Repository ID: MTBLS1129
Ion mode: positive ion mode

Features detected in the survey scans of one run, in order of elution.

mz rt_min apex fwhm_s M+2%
333.218 2.73 8.5e3 2 -
623.300 2.73 8.0e3 3 -
656.349 2.73 6.6e3 2 -
237.002 2.73 4.7e3 3 -
639.291 2.74 1.9e4 2 -
320.158 2.74 1.3e4 3 -
499.289 2.74 9.6e3 3 -
490.782 2.74 9.6e3 2 -
610.783 2.74 7.2e3 2 -
421.208 2.74 6.6e3 2 -
320.403 2.74 6.4e3 2 -
491.283 2.74 5.3e3 3 -
587.312 2.74 4.7e3 3 -
670.844 2.74 3.1e4 2 -
519.290 2.74 2.1e4 2 -
478.241 2.74 1.8e4 2 -
460.214 2.74 1.8e4 2 -
478.487 2.74 1.7e4 2 -
462.481 2.74 1.2e4 2 -
615.970 2.74 1.1e4 2 -
414.094 2.74 1.1e4 2 -
499.279 2.74 1.0e4 2 -
631.312 2.74 9.8e3 2 -
439.180 2.74 9.2e3 3 -
637.321 2.74 8.7e3 2 -
345.417 2.74 8.2e3 2 -
658.267 2.74 7.3e3 2 -
448.698 2.74 7.2e3 2 -
689.813 2.74 6.5e3 2 -
462.727 2.74 6.4e3 2 -
557.264 2.74 5.6e3 2 -
569.809 2.74 5.3e3 2 -
456.684 2.75 2.9e4 2 -
874.411 2.75 2.5e4 2 -
538.529 2.75 2.4e4 3 -
548.288 2.75 1.1e4 2 -
510.271 2.75 9.7e3 2 -
304.793 2.75 9.5e3 2 -
425.395 2.75 8.8e3 3 -
510.474 2.75 7.0e3 2 -
425.234 2.75 6.2e3 3 -
425.563 2.75 6.2e3 2 -
510.073 2.75 6.0e3 2 -
717.706 2.75 5.9e3 2 -
484.258 2.75 5.5e3 2 -
681.837 2.75 4.8e3 2 -
231.904 2.75 4.7e3 3 -
432.279 2.75 3.2e4 2 -
437.235 2.75 3.2e4 2 -
538.784 2.75 2.8e4 2 -
300.198 2.75 1.5e4 3 -
378.164 2.75 1.3e4 3 -
415.251 2.75 1.0e4 2 -
366.199 2.75 8.9e3 2 -
351.702 2.75 7.2e3 2 -
397.519 2.75 7.1e3 2 -
395.880 2.75 5.2e3 3 -
584.934 2.75 4.7e3 2 -
384.874 2.76 3.1e4 2 -
576.806 2.76 2.0e4 3 -
263.138 2.76 1.4e4 2 -
418.554 2.76 1.1e4 2 -
360.211 2.76 9.2e3 3 -
627.324 2.76 6.4e3 3 -
456.484 2.76 1.2e4 3 -
379.197 2.76 8.1e3 2 -
326.166 2.76 6.8e3 2 -
534.536 2.76 5.8e3 2 -
408.897 2.76 4.8e3 2 -
688.764 2.76 4.6e3 2 -
456.237 2.77 1.6e4 2 -
433.484 2.77 1.5e4 2 -
433.729 2.77 1.3e4 3 -
425.715 2.77 8.5e3 2 -
343.129 2.77 7.1e3 2 -
712.369 2.77 6.9e3 2 -
120.080 2.77 6.7e3 5 -
381.204 2.77 5.9e3 2 -
607.977 2.77 5.2e3 2 -
528.288 2.78 3.2e4 2 -
356.684 2.78 2.3e4 2 -
447.478 2.78 2.2e4 1 -
416.201 2.78 1.9e4 2 -
793.439 2.78 1.8e4 2 -
595.962 2.78 1.8e4 2 -
874.963 2.78 1.6e4 2 -
438.491 2.78 1.4e4 2 -
277.802 2.78 1.3e4 2 -
677.359 2.78 1.0e4 3 -
596.633 2.78 9.0e3 2 -
245.186 2.78 8.5e3 1 -
875.458 2.78 8.3e3 2 -
490.273 2.78 8.0e3 2 -
507.934 2.78 6.4e3 2 -
492.855 2.78 6.0e3 2 -
590.969 2.78 5.8e3 2 -
375.655 2.78 5.7e3 2 -
510.297 2.78 4.8e3 1 -
615.554 2.78 4.7e3 2 -
421.977 2.78 4.6e3 2 -
